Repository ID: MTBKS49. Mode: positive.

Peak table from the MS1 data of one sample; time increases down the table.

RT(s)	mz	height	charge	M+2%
981	837.601	7.0e1	1	-
981	581.251	6.2e1	-	-
981	723.287	5.4e1	-	-
981	708.313	4.4e1	-	-
982	1211.569	5.2e1	-	-
982	557.420	4.9e1	-	-
982	610.900	9.1e1	-	-
982	833.637	8.0e1	-	-
982	567.446	7.4e1	1	-
982	876.675	7.1e1	-	-
982	307.225	6.6e1	-	-
983	947.522	1.3e2	1	27
983	335.261	9.2e1	-	-
983	554.521	6.9e1	-	-
983	307.231	6.1e1	-	-
983	1017.472	4.8e1	-	-
983	461.325	4.5e1	-	-
983	832.647	1.6e2	-	-
983	793.573	9.0e1	-	-
983	900.534	8.4e1	1	22
983	659.282	5.6e1	-	-
983	630.277	5.4e1	-	-
983	825.440	5.2e1	-	-
984	541.393	8.1e1	-	-
984	860.500	6.1e1	-	-
984	905.497	5.8e1	1	-
984	604.273	4.4e1	-	-
984	865.464	4.3e1	-	-
984	501.362	5.7e1	-	-
984	820.473	5.0e1	-	-
985	716.573	1.2e2	1	-
985	789.612	9.9e1	-	-
985	794.578	4.6e1	-	-
985	780.559	4.2e1	-	-
985	744.590	2.1e2	1	18
985	749.548	8.0e1	-	-
985	630.285	6.1e1	-	-
986	928.608	5.3e1	-	-
986	709.486	5.0e1	-	-
986	311.257	4.6e1	-	-
